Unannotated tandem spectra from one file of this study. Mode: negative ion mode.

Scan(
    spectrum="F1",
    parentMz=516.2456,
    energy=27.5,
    ms2=[(61.988, 1.000), (469.297, 0.033), (59.014, 0.012)]
)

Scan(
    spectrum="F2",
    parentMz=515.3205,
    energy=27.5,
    ms2=[(63.962, 1.000), (177.096, 0.494), (64.970, 0.028), (515.321, 0.017), (59.014, 0.013)]
)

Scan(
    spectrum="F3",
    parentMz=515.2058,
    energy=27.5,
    ms2=[(471.311, 1.000), (59.014, 0.805), (121.030, 0.573), (213.150, 0.537), (61.988, 0.434), (467.271, 0.155), (132.014, 0.141), (385.986, 0.135), (443.456, 0.130), (185.847, 0.125)]
)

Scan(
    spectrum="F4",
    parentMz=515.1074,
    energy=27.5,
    ms2=[(96.960, 1.000), (191.057, 0.066), (78.959, 0.053), (79.957, 0.019), (323.079, 0.015), (160.017, 0.012), (93.035, 0.011)]
)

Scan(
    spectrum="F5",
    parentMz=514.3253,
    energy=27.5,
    ms2=[(61.988, 1.000), (191.056, 0.020), (59.014, 0.012)]
)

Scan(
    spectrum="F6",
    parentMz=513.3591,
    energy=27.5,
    ms2=[(513.359, 1.000), (191.057, 0.043), (59.014, 0.024), (152.995, 0.020), (242.141, 0.020), (250.281, 0.019), (93.035, 0.017)]
)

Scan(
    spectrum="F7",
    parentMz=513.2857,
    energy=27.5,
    ms2=[(513.286, 1.000), (61.988, 0.126), (434.694, 0.106), (199.767, 0.095), (59.014, 0.093), (85.071, 0.086), (58.925, 0.079)]
)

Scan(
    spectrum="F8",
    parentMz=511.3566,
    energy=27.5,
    ms2=[(449.082, 1.000), (78.136, 0.819), (61.175, 0.782), (83.174, 0.778), (278.149, 0.773), (235.917, 0.732), (295.591, 0.732), (87.371, 0.712), (71.696, 0.701), (65.289, 0.631)]
)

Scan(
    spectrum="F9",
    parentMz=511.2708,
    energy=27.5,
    ms2=[(511.271, 1.000), (375.269, 0.064), (59.014, 0.025), (61.988, 0.020), (78.959, 0.019), (375.015, 0.019), (95.927, 0.018), (121.920, 0.015), (201.991, 0.015)]
)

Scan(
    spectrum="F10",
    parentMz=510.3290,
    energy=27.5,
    ms2=[(61.988, 1.000)]
)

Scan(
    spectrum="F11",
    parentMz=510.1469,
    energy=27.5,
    ms2=[(61.988, 1.000), (121.030, 0.034), (122.033, 0.020), (135.045, 0.020), (450.160, 0.020), (136.048, 0.013), (59.014, 0.010)]
)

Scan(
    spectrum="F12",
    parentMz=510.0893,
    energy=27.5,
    ms2=[(61.988, 1.000), (447.094, 0.799), (284.033, 0.734), (255.030, 0.590), (227.035, 0.497), (96.960, 0.221), (121.030, 0.210), (285.041, 0.152), (119.050, 0.118), (135.046, 0.104)]
)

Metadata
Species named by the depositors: Prunus persica
MS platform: Q Exactive
Study: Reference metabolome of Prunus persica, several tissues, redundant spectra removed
